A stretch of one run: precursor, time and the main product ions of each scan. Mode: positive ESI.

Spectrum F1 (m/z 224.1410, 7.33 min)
165.0558 100
121.0650 41
93.0705 28
101.9516 22
166.0593 12
119.0506 8
137.9672 6
79.0541 5
182.9611 4
165.0770 4
60.0805 4
141.9359 4
100.1145 3
142.9755 3
99.9683 3
129.0472 3
58.0644 3
138.9777 3
83.0878 3
103.0509 2
94.0742 2

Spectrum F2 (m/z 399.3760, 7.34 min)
296.2951 100
283.2622 18
297.2985 17
284.2666 4
187.1152 3
105.0338 2
298.3059 2

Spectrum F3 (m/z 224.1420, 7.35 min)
165.0548 100
93.0696 32
121.0654 28
101.9500 22
79.0542 8
94.0741 5
166.0706 5
182.9611 4
142.9798 3
91.0535 3
137.9654 3
166.0566 3
100.1124 2
119.0470 2
143.1193 2
122.0680 2

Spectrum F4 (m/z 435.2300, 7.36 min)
321.1437 100
322.1468 18
203.0447 8
146.9834 6
403.1578 4
323.1489 3
115.0742 3
173.0441 3
357.1409 3
221.0549 3
121.1016 2

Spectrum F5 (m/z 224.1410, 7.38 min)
165.0551 100
93.0707 33
121.0654 29
101.9504 21
100.1128 8
166.0584 8
79.0557 7
119.0505 6
91.0550 5
60.0798 4
182.9641 4
94.0732 3
165.0264 3
143.1188 3
95.0857 3
58.0621 3
143.9576 3
142.9724 2
138.9680 2

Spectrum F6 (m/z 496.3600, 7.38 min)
184.0742 100
104.1077 60
478.3288 27
479.3338 8
185.0758 6
233.1526 5
105.1101 4
313.2726 3
258.1084 3
86.0968 2

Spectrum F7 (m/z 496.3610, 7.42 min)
184.0739 100
104.1073 73
478.3297 26
479.3294 9
185.0768 7
105.1102 6
313.2795 3
258.1113 3
86.0947 2

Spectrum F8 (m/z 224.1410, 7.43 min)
165.0550 100
93.0705 27
121.0654 25
101.9499 20
166.0584 11
119.0526 4
100.1145 4
79.0544 3
122.0687 3
91.0527 3
58.0660 3
138.9746 2
77.0414 2

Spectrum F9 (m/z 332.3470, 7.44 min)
240.2693 100
91.0546 57
241.2723 20
81.0712 5

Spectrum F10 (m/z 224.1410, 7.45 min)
165.0554 100
93.0700 33
121.0652 30
101.9513 18
166.0592 9
79.0545 6
100.1103 6
99.9691 4
58.0655 4
122.0696 4
119.0498 2
94.0739 2
182.9665 2
138.9711 2
91.0562 2

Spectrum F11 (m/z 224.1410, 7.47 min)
165.0552 100
121.0650 37
93.0690 29
101.9506 20
166.0576 11
99.9726 5
79.0540 5
182.9656 5
94.0726 4
80.0560 3
167.0598 3
137.9635 3
60.0797 3
122.0686 3
142.9776 3
58.0648 3
91.0530 3
119.0492 2
141.9372 2

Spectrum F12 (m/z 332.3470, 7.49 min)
240.2687 100
91.0548 49
241.2713 28

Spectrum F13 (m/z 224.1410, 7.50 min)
165.0557 100
93.0703 35
121.0663 26
101.9504 26
79.0550 11
166.0572 9
119.0503 5
99.9712 4
182.9628 3
122.0691 3
91.0531 3
60.0823 3
137.9669 3
141.9360 2
94.0730 2
142.9725 2
80.0616 2
142.9850 2

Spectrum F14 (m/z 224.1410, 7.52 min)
165.0562 100
93.0705 32
121.0655 22
101.9506 15
79.0507 9
166.0604 9
119.0495 5
99.9696 4
138.9710 4
91.0559 3
137.9669 3
60.0825 3
77.0405 3
79.0581 2
122.0678 2
94.0752 2
142.9766 2
213.0839 2

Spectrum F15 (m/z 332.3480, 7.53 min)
240.2693 100
91.0556 51
241.2741 21
293.2139 7
119.0874 4

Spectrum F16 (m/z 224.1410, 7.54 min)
165.0555 100
93.0699 35
121.0652 34
101.9491 17
79.0547 9
166.0539 7
91.0547 6
166.0655 6
100.1148 4
58.0663 4
142.9742 4
119.0472 4
60.0812 3

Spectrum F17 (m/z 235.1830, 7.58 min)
179.1069 100
195.0863 20
180.1094 8
57.0699 6
219.1387 6
138.0632 4
196.0903 3

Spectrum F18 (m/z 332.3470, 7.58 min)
240.2687 100
91.0554 59
241.2710 21
58.0647 5
107.0804 5
293.2086 5

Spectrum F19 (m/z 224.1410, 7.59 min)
165.0558 100
121.0661 29
93.0709 27
101.9494 25
166.0603 10
79.0547 8
100.1140 6
142.9702 5
58.0654 5
99.9705 3
119.0505 3
137.9645 3
98.9597 2
121.0980 2
122.0681 2
182.9690 2

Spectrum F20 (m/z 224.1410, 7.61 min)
165.0550 100
93.0709 30
121.0663 24
101.9498 18
166.0559 16
79.0546 12
91.0547 5
119.0479 5
142.9777 4
100.1130 4
182.9616 4
138.9711 3
143.1180 3
58.0650 3
137.9647 3
167.0586 3
99.9726 3
122.0681 2
125.0982 2
150.8364 2

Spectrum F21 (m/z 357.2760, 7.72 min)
317.2126 100
319.2303 49
318.2143 30
317.1982 28
326.2477 27
341.2081 26
105.0726 24
313.2000 19
181.0961 19
317.1555 18
195.1658 17
333.2447 14
162.1367 13
251.2384 12
264.2470 12
106.0508 11
343.2686 11
161.0599 11
199.1516 10
91.0547 10
278.0371 10
319.1866 10

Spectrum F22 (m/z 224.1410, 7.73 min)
165.0553 100
93.0707 25
121.0663 23
101.9512 8
166.0598 7
79.0550 6
119.0490 5
99.9694 4
122.0698 4
137.9635 3
100.1155 3
141.9372 2
83.0836 2

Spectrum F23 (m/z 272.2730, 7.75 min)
62.0603 100
255.2314 94
254.2477 47
256.2372 21
211.2053 13
95.0840 12
256.2256 12
81.0698 11
171.1171 7
123.1220 7
241.9255 6
155.1081 6
83.0902 5
85.1003 5
153.0123 5
255.2675 5
133.0960 5
179.1121 4
230.2481 4
69.0697 4
212.2020 4
109.0972 4

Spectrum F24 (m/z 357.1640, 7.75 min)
317.2163 100
119.0893 75
339.2372 65
319.2200 59
343.1227 58
316.9337 57
319.1953 55
297.2432 49
175.1143 48
137.0979 47
237.1202 43
105.0677 42
357.1629 41
296.2982 40
233.1723 39
259.2474 36
277.2054 35
259.1971 34
268.2373 34
317.1976 31
187.1107 31
219.9639 31

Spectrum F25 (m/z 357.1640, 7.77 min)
303.7597 100
297.2969 93
100.9969 88
296.2915 83
123.0865 81
204.0845 76
317.2095 76
106.0531 75
277.1306 74
135.1130 70
207.1711 70
85.0683 66
315.2209 64
339.2421 57
303.0619 56
339.2688 54
84.0834 52
121.1005 51
180.1126 47
254.0174 47
189.0720 46
316.0027 44

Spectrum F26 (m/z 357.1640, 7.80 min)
317.2052 100
156.0409 33
311.0400 20
319.2015 17
317.1758 17
208.0915 16
101.0780 12
189.0923 12
314.2577 11
175.8705 11
318.0736 11
106.0475 10
231.2168 9
240.2629 9
299.1639 9
227.1745 8
284.1672 8
251.2539 8
318.9316 8
190.1299 8
193.1632 8
223.1338 7

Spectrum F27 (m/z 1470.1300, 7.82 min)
280.1280 100
427.1935 68
1449.8285 61
1358.1595 44
1300.6049 41
1357.6650 39
1350.6578 38
280.1394 37
1051.4763 36
1301.1367 36
1414.2271 36
1038.8793 33
1221.5669 32
120.0832 30
659.2780 30
1302.1183 30
591.2630 30
1413.7324 29
1414.7125 26
295.1462 25
1301.5975 25
281.1322 24

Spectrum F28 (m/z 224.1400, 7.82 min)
165.0560 100
121.0652 34
93.0703 32
105.0337 18
101.9500 16
166.0581 14
79.0532 10
100.1122 9
147.0428 8
119.0469 5
94.0737 4
122.0717 4
138.9723 3
141.9359 3
109.1013 2
182.9684 2
99.9713 2

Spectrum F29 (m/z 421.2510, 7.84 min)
321.1442 100
146.9828 33
221.0562 16
322.1490 11
203.0451 8
341.1755 4

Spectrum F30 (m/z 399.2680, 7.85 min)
199.0732 100
299.1611 50
101.0965 24
143.0101 13
83.0858 12
357.1460 9
200.0782 8
300.1624 7
296.2961 6
358.1528 5
98.9835 4
57.0697 4
243.1025 3
283.2622 3
300.1793 2
124.9992 2
55.0536 2

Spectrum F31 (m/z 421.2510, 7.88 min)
321.1436 100
146.9823 30
221.0540 18
322.1482 16
203.0470 10
341.1664 6
341.1829 3

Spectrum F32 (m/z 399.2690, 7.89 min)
199.0724 100
299.1633 52
357.1469 27
101.0962 23
83.0853 18
296.2952 17
143.0097 12
358.1530 9
300.1639 8
200.0758 6
243.0974 5
283.2645 5
359.1479 5
57.0701 4
84.0871 3
55.0513 3
225.0934 3
310.3126 2
125.0007 2
311.2943 2
201.0795 2

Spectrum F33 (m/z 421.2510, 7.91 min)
321.1448 100
146.9820 34
221.0553 24
341.1743 18
322.1506 15
203.0446 13
343.1284 4
347.1611 4
323.1541 3
136.0539 3

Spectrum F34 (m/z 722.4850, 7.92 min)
184.0739 100
185.0774 6

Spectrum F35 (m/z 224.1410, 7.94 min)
165.0557 100
93.0712 31
121.0655 28
79.0550 11
166.0568 10
101.9510 10
100.1111 5
137.9675 5
119.0505 5
94.0748 4
58.0648 4
99.9703 4
91.0552 3
182.9576 3
60.0819 3
142.9736 3
122.0687 2
101.9631 2

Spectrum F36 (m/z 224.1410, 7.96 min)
165.0556 100
121.0659 35
93.0704 31
101.9511 12
166.0573 10
79.0541 7
99.9697 5
119.0498 4
182.9656 4
91.0560 4
60.0824 4
122.0689 4
137.9647 2
58.0638 2
109.0997 2

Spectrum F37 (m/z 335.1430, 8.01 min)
123.1188 100
109.1015 90
95.0861 85
107.0876 69
133.0988 52
81.0669 35
147.1150 30
163.1507 28
159.1172 27
149.1295 27
192.1127 26
179.0640 26
303.3009 26
125.1002 25
97.1045 25
161.1292 25
261.1877 25
135.1192 24
137.1049 24
273.2202 23
297.2443 23
256.2128 23

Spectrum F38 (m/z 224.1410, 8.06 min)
165.0555 100
121.0656 27
93.0707 26
101.9501 11
166.0576 8
100.1122 6
119.0490 6
125.0962 5
99.9692 4
79.0561 4
97.1008 4
123.0810 3
137.9651 3
182.9566 3
60.0803 3
171.1014 3
182.9680 2
98.9640 2

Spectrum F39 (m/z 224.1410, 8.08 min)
165.0556 100
93.0705 32
121.0657 29
101.9507 11
125.0963 10
79.0531 9
171.1006 7
172.0993 5
91.0546 4
166.0635 4
166.0537 4
83.0854 4
97.1001 4
137.9632 3
60.0859 3
99.9697 3
100.1118 3
119.0498 3
58.0643 3
182.9623 3
142.9793 3
94.0726 2

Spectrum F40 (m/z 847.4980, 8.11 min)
184.0740 100
845.5009 31

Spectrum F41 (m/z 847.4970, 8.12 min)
184.0727 100

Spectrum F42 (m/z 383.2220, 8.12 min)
324.3222 100
327.1425 34
345.2156 17
267.1259 15
105.0685 15
325.3332 13
324.6939 12
281.1410 10
120.0669 8
175.1148 7
109.1038 7
328.1425 7
119.0534 6
225.0852 6
342.1477 6
343.1280 6
283.1547 5
342.2164 5
268.1320 5
345.1759 5
178.0567 5
225.1636 5

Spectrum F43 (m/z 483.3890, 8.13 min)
171.1033 100
125.0964 37
227.1281 27
311.2563 21
97.1023 15
239.2345 11
95.0858 11
172.1045 7
313.2723 6
109.1021 6
153.0942 6
312.2592 6
85.1009 5
228.1345 5
107.0842 4
221.2256 4
123.1171 4
83.0836 4
81.0707 4
442.3092 3
135.0821 3
441.2987 3

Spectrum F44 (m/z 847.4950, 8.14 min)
184.0733 100

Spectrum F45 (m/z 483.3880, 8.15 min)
171.1015 100
311.2584 71
125.0974 43
313.2732 41
227.1284 33
312.2581 17
442.3018 15
357.1489 14
97.1025 14
239.2374 13
441.3062 10
172.1048 10
123.1184 9
447.2510 9
83.0863 9
95.0853 9
228.1319 9
71.0875 8
153.0891 7
137.1331 7
441.2896 7
107.0829 6

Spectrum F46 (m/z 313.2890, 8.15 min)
71.0857 100
85.1011 100
123.1142 71
257.2466 71
149.0238 51
91.0552 50
239.2366 48
95.0877 42
109.1028 35
268.2636 27
97.0983 25
57.0706 25
69.0687 23
187.1114 22
221.2290 20
67.0559 20
189.1273 16
154.0508 15
276.0585 14
275.1854 14
272.1536 14
258.2569 13

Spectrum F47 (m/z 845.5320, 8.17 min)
184.0737 100
830.5363 20
828.5564 18
660.5903 14
794.5293 13

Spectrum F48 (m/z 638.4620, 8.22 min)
184.0742 100
601.2620 11
185.0774 5
623.4269 3
623.5026 3

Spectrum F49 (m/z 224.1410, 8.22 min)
165.0555 100
93.0706 34
121.0651 30
101.9513 12
166.0616 10
79.0546 4
143.1175 4
100.1127 3
119.0513 3
122.0688 3
58.0632 3
207.0286 3
167.0634 2
99.9686 2

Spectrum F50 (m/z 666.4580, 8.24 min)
184.0742 100
185.0768 6

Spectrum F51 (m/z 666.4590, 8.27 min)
184.0739 100
185.0771 6

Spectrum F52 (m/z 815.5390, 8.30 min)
184.0764 100
355.0699 30
555.3943 29
657.4352 27
313.2743 27
471.3690 25
591.5021 25
556.4029 23

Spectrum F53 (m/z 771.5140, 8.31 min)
184.0759 100
611.4673 66

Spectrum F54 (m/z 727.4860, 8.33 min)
184.0737 100

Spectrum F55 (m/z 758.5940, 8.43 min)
184.0737 100
185.0765 6
719.3270 5
720.3492 3
371.1643 2

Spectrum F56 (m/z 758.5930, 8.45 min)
184.0733 100
185.0772 7
719.3276 5
720.3368 2

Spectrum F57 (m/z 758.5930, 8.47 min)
184.0736 100
185.0767 7
719.3331 6
720.3369 3
371.1607 3

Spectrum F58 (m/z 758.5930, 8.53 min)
184.0738 100
719.3322 9
185.0776 8
720.3358 4
371.1624 4

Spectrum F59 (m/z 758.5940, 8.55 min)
184.0738 100
185.0767 8
719.3346 8
371.1678 5
720.3349 5

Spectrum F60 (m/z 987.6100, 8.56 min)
985.5697 100
730.3282 24

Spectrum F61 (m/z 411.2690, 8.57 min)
371.1634 100
372.1633 21
373.1556 9
175.1080 6
157.1031 4
112.0758 3
395.3250 2
171.1002 2

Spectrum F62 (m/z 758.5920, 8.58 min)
184.0739 100
185.0782 9
719.3318 5
371.1643 4
720.3397 3

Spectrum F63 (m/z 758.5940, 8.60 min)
184.0735 100
719.3327 8
185.0772 8
720.3433 3

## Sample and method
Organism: Camellia sinensis
Material: green tea
Project: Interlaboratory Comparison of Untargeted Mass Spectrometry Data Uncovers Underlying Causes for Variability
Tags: natural products, green tea, comparison
Accession: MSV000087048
